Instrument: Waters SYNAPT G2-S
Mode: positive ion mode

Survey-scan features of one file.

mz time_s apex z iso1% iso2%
237.159 504 6.7e2 - - -
184.108 504 6.6e2 - - -
349.160 504 5.5e2 - - -
128.070 504 4.9e2 - - -
202.071 504 4.7e2 - - -
276.107 504 4.6e2 - - -
270.065 504 4.5e2 - - -
353.166 504 4.5e2 - - -
250.091 504 4.3e2 - - -
184.060 504 4.2e2 - - -
213.048 505 8.5e2 - - -
545.134 505 4.9e2 - - -
432.151 505 4.2e2 - - -
368.181 506 1.0e3 1 30 -
522.199 506 6.8e2 - - -
504.190 506 6.6e2 - - -
382.196 506 5.5e2 - - -
288.165 506 5.0e2 - - -
402.128 506 4.6e2 - - -
496.126 506 4.4e2 - - -
343.122 507 1.5e3 - - -
379.181 507 1.4e3 1 30 -
543.239 507 1.3e3 1 29 -
275.134 507 8.5e2 - - -
342.166 507 6.1e2 - - -
303.129 507 5.6e2 - - -
124.024 507 5.1e2 - - -
217.154 507 4.5e2 - - -
302.133 507 4.5e2 - - -
246.181 507 4.5e2 - - -
533.216 507 4.4e2 - - -
505.176 507 4.4e2 - - -
213.123 507 4.1e2 - - -
145.049 508 1.3e3 - - -
254.150 508 1.3e3 - - -
228.097 508 1.0e3 - - -
279.155 508 1.0e3 1 26 -
217.081 508 8.5e2 - - -
475.184 508 8.4e2 - - -
284.080 508 8.4e2 - - -
127.039 508 8.2e2 - - -
288.118 508 8.2e2 - - -
263.159 508 6.4e2 - - -
396.210 508 6.4e2 - - -
144.065 508 6.3e2 - - -
258.108 508 5.2e2 - - -
411.102 508 5.1e2 - - -
244.092 508 4.7e2 - - -
235.094 508 4.4e2 - - -
293.170 508 4.2e2 - - -
239.139 508 4.1e2 - - -
259.163 508 4.0e2 - - -
254.149 509 1.1e3 - - -
236.149 509 9.8e2 - - -
130.086 509 9.4e2 - - -
610.281 509 8.9e2 1 30 -
184.096 509 8.2e2 - - -
527.195 509 7.2e2 1 32 -
487.164 509 7.2e2 1 35 -
354.139 509 6.7e2 - - -
173.055 509 6.3e2 - - -
320.134 509 5.6e2 - - -
273.145 509 5.2e2 - - -
296.089 509 5.0e2 - - -
243.134 509 4.9e2 - - -
228.170 509 4.3e2 - - -
514.077 509 4.1e2 - - -
684.204 509 4.0e2 - - -
360.141 509 4.0e2 - - -
278.123 510 2.2e3 1 16 -
695.232 510 1.7e3 1 41 -
402.138 510 8.5e2 - - -
126.102 510 4.6e2 - - -
298.097 510 4.0e2 - - -
115.086 511 1.3e3 - - -
347.155 511 7.9e2 - - -
240.268 511 6.9e2 - - -
309.165 512 2.0e3 1 18 -
231.097 512 1.7e3 1 15 -
291.154 512 1.6e3 - - -
289.150 512 9.7e2 1 14 -
342.140 512 6.3e2 - - -
284.331 513 1.1e3 - - -
158.093 513 7.4e2 - - -
260.084 513 7.0e2 - - -
568.147 513 5.7e2 - - -
829.367 513 5.1e2 - - -
225.087 513 5.1e2 - - -
256.093 513 4.5e2 - - -
254.076 514 1.2e3 - - -
253.094 514 8.2e2 - - -
114.066 514 7.4e2 - - -
156.076 514 7.0e2 - - -
379.083 514 4.5e2 - - -
173.020 515 9.0e2 - - -
374.127 516 6.8e2 - - -
321.080 516 5.0e2 - - -
728.921 518 5.4e2 - - -
575.970 518 5.3e2 - - -
250.017 518 4.7e2 - - -
711.992 518 4.1e2 - - -
133.028 519 2.1e3 - - -
651.495 519 2.0e3 1 43 -
230.995 519 8.5e2 - - -
460.980 519 6.5e2 - - -
365.010 519 4.2e2 - - -
597.957 519 4.0e2 - - -
575.975 520 6.5e2 - - -
690.972 520 4.7e2 - - -
823.486 520 4.7e2 - - -
335.073 520 4.7e2 - - -
151.983 521 6.6e2 - - -
712.949 521 5.3e2 - - -
765.985 521 4.2e2 - - -
241.031 522 1.9e3 - - -
309.165 522 1.7e3 - - -
221.076 530 9.8e2 - - -
130.050 530 8.5e2 - - -
203.066 530 8.2e2 - - -
175.071 530 5.1e2 - - -
295.149 532 1.6e3 - - -
277.138 532 4.8e2 - - -
259.128 532 4.5e2 - - -
120.011 532 4.4e2 - - -
262.139 532 4.1e2 - - -
832.236 534 4.7e2 - - -
333.164 534 4.5e2 - - -
279.685 535 2.2e3 2 44 -
347.155 535 1.5e3 - - -
364.062 535 1.3e3 - - -
260.087 535 8.2e2 - - -
408.051 535 4.8e2 - - -
438.076 536 5.1e2 1 30 -
172.107 536 4.5e2 - - -
255.133 537 1.4e3 - - -
332.144 537 7.6e2 - - -
533.218 537 5.9e2 - - -
328.124 537 4.3e2 - - -
231.061 537 4.1e2 - - -
684.201 538 5.8e2 - - -
267.136 538 5.6e2 - - -
421.081 538 4.6e2 1 23 -
313.140 538 4.2e2 - - -
426.139 539 1.9e3 - - -
511.114 539 4.3e2 - - -
287.135 540 2.2e3 1 19 -
298.096 540 1.7e3 1 15 -
251.095 540 6.3e2 - - -
180.102 541 9.2e2 - - -
262.104 541 9.0e2 - - -
136.061 541 7.0e2 - - -
475.249 541 4.9e2 - - -
279.154 542 5.6e2 1 27 -
248.087 542 4.3e2 - - -
267.133 543 7.0e2 - - -
319.124 543 5.6e2 - - -
405.159 544 4.1e2 - - -
255.105 545 6.5e2 - - -
248.112 545 4.4e2 - - -
152.056 545 4.3e2 - - -
268.165 546 4.7e2 - - -
245.056 546 4.5e2 - - -
292.113 546 4.5e2 - - -
223.074 547 1.8e3 1 9 -
134.027 547 1.8e3 - - -
358.112 547 1.6e3 - - -
182.081 547 1.3e3 - - -
458.127 547 5.9e2 - - -
749.279 547 5.2e2 1 41 -
170.092 550 1.3e3 - - -
239.139 550 1.2e3 1 23 -
249.144 551 1.2e3 - - -
304.160 551 7.1e2 - - -
275.160 551 6.4e2 - - -
152.057 551 6.0e2 - - -
238.154 551 5.6e2 - - -
142.050 551 5.4e2 - - -
189.085 551 4.6e2 - - -
283.127 551 4.5e2 - - -
610.195 551 4.2e2 - - -
304.186 551 4.2e2 - - -
126.055 552 1.3e3 - - -
819.290 552 5.0e2 - - -
273.144 552 5.0e2 - - -
458.470 552 4.7e2 - - -
292.158 552 4.3e2 - - -
290.086 553 1.5e3 1 20 -
672.193 553 1.5e3 1 22 -
124.087 553 1.2e3 - - -
210.112 553 1.0e3 - - -
156.065 553 9.3e2 - - -
470.148 553 5.8e2 - - -
308.097 554 1.3e3 - - -
688.168 554 9.3e2 1 22 -
138.055 554 7.7e2 - - -
284.025 554 5.2e2 - - -
533.220 554 5.2e2 - - -
819.283 555 9.4e2 - - -
313.139 555 5.4e2 - - -
261.053 555 5.1e2 - - -
204.086 555 5.0e2 - - -
335.154 556 6.4e2 - - -
283.137 556 5.9e2 - - -
315.083 556 5.5e2 - - -
331.146 556 4.6e2 - - -
685.202 556 4.1e2 - - -
243.043 557 2.1e3 1 14 -
307.059 557 1.5e3 - - -
348.139 557 1.4e3 - - -
214.017 557 1.0e3 - - -
310.138 557 4.3e2 - - -
271.038 558 1.1e3 - - -
146.045 558 7.0e2 - - -
189.134 558 6.3e2 - - -
128.033 558 5.1e2 - - -
483.120 558 5.0e2 - - -
186.021 559 2.0e3 1 9 -
250.038 559 1.5e3 - - -
236.149 559 1.1e3 - - -
204.032 559 9.6e2 - - -
349.135 559 6.8e2 - - -
264.053 559 6.1e2 - - -
227.110 559 5.7e2 - - -
759.224 559 5.0e2 - - -
525.145 559 4.4e2 - - -
462.181 561 6.6e2 - - -
299.109 561 6.2e2 - - -
548.110 561 4.4e2 - - -
327.079 562 6.7e2 - - -
343.054 562 5.0e2 - - -
238.037 563 1.7e3 - - -
221.011 563 8.9e2 - - -
398.067 563 7.7e2 - - -
289.150 563 7.3e2 - - -
454.154 563 7.3e2 - - -
223.144 563 7.0e2 - - -
758.219 563 7.0e2 - - -
327.032 563 5.1e2 - - -
229.031 563 5.1e2 - - -
220.027 563 4.9e2 - - -
314.035 563 4.9e2 - - -
202.017 563 4.6e2 - - -
200.037 563 4.3e2 - - -
296.096 564 8.2e2 1 14 -
313.063 564 6.8e2 - - -
327.029 564 5.1e2 - - -
472.168 564 4.4e2 - - -
199.107 565 8.0e2 - - -
250.089 565 5.5e2 - - -
299.111 565 4.5e2 - - -
277.150 565 4.5e2 - - -
245.113 566 5.1e2 - - -
206.044 567 1.1e3 - - -
616.254 567 7.5e2 - - -
192.050 569 6.5e2 - - -
197.139 569 5.3e2 - - -
205.118 570 1.8e3 1 16 -
534.097 570 1.2e3 1 19 -
276.155 570 9.7e2 - - -
219.133 570 5.6e2 - - -
142.086 570 4.2e2 - - -
507.059 571 1.5e3 - - -
394.073 571 1.0e3 - - -
170.081 571 5.2e2 - - -
492.089 571 4.0e2 - - -
128.070 573 7.8e2 - - -
576.755 573 6.4e2 2 81 -
227.100 573 4.3e2 - - -
130.050 574 5.0e2 - - -
147.113 576 8.9e2 - - -
116.070 576 5.0e2 - - -
832.238 576 4.4e2 - - -
410.956 577 8.1e2 - - -
191.103 577 4.5e2 - - -
158.093 577 4.4e2 - - -
136.930 577 4.0e2 - - -
328.957 578 9.1e2 - - -
542.951 578 8.8e2 - - -
129.019 578 7.0e2 - - -
318.998 578 6.5e2 - - -
505.006 579 1.8e3 - - -
186.991 579 1.5e3 - - -
433.991 579 1.5e3 2 28 -
734.979 579 1.5e3 1 34 -
393.981 579 1.5e3 - - -
317.017 579 1.3e3 - - -
361.007 579 1.1e3 - - -
230.990 579 1.1e3 - - -
438.979 579 9.6e2 - - -
291.002 579 9.5e2 - - -
541.489 579 5.8e2 - - -
168.980 579 4.3e2 - - -
639.999 580 2.0e3 2 75 -
437.986 580 1.7e3 2 53 -
652.977 580 1.4e3 1 54 -
329.989 580 1.3e3 2 62 -
845.006 580 1.2e3 - - -
599.055 580 1.1e3 1 38 -
124.991 580 1.0e3 - - -
330.990 580 7.7e2 - - -
688.985 580 7.7e2 2 79 -
648.989 580 7.3e2 - - -
574.499 580 7.2e2 2 106 -
659.968 580 6.2e2 - - -
197.029 580 5.7e2 - - -
170.032 580 5.3e2 - - -
371.489 580 4.4e2 - - -
593.472 580 4.3e2 2 96 -
167.055 580 4.2e2 - - -
322.502 581 2.1e3 - - -
195.050 581 2.0e3 1 23 20
640.999 581 1.9e3 2 64 -
109.013 581 1.9e3 - - -
176.019 581 1.8e3 - - -
327.019 581 1.7e3 1 36 28
273.045 581 1.7e3 - - -
836.520 581 1.6e3 1 25 -
283.029 581 1.6e3 1 26 -
651.983 581 1.5e3 2 42 -
195.030 581 1.5e3 - - -
478.986 581 1.4e3 2 37 -
192.014 581 1.4e3 1 23 21
544.986 581 1.3e3 2 47 -
746.996 581 1.3e3 2 108 -
650.983 581 1.3e3 2 94 -
681.496 581 1.3e3 2 127 -
737.011 581 1.2e3 2 72 -
274.041 581 1.2e3 - - -
585.984 581 1.2e3 2 69 -
303.019 581 1.1e3 - - -
543.986 581 1.1e3 2 95 -
736.011 581 1.0e3 2 77 -
788.495 581 9.6e2 2 75 -
211.044 581 9.5e2 - - -
153.003 581 8.3e2 - - -
799.983 581 8.2e2 2 92 -
332.985 581 7.9e2 - - -
478.488 581 7.4e2 - - -
622.525 581 7.3e2 - - -
265.019 581 7.1e2 - - -
168.051 581 6.6e2 - - -
276.041 581 6.6e2 - - -
221.029 581 6.5e2 - - -
629.014 581 6.5e2 - - -
142.042 581 6.4e2 - - -
574.000 581 6.2e2 - - -
238.019 581 6.2e2 - - -
309.008 581 5.6e2 - - -
241.019 581 5.4e2 - - -
352.998 581 5.2e2 - - -
448.972 581 5.0e2 - - -
630.014 581 4.7e2 - - -
304.997 581 4.6e2 - - -
700.970 581 4.0e2 2 65 -
143.030 582 2.3e3 - - -
357.015 582 2.3e3 1 30 -
847.005 582 2.2e3 1 39 -
127.024 582 2.0e3 - - -
323.001 582 2.0e3 2 39 -
728.019 582 2.0e3 - - -
169.046 582 2.0e3 1 20 -
510.989 582 1.9e3 - - -
213.036 582 1.7e3 - - -
140.056 582 1.7e3 - - -
148.024 582 1.4e3 - - -
142.035 582 1.4e3 - - -
196.993 582 1.3e3 - - -
339.003 582 1.3e3 1 34 -
846.510 582 1.3e3 - - -
210.025 582 1.3e3 - - -
680.996 582 1.2e3 2 89 -
450.972 582 1.1e3 - - -
835.518 582 1.1e3 - - -
512.989 582 1.1e3 - - -
143.019 582 1.1e3 - - -
584.983 582 1.0e3 2 68 -
196.027 582 1.0e3 - - -
691.982 582 1.0e3 2 85 -
439.984 582 9.5e2 - - -
125.008 582 9.2e2 - - -
440.983 582 9.1e2 - - -
466.954 582 8.7e2 - - -
333.984 582 8.7e2 - - -
751.988 582 8.5e2 - - -
547.980 582 8.2e2 - - -
185.041 582 7.5e2 - - -
277.003 582 7.2e2 - - -
168.032 582 6.9e2 - - -
196.010 582 6.3e2 - - -
225.988 582 6.1e2 - - -
234.993 582 6.0e2 - - -
211.024 582 6.0e2 - - -
144.032 582 6.0e2 - - -
546.981 582 5.9e2 - - -
184.045 582 5.8e2 - - -
141.051 582 5.6e2 - - -
681.057 582 5.4e2 - - -
177.020 582 5.3e2 - - -
177.999 582 5.2e2 - - -
488.970 582 4.8e2 2 47 -
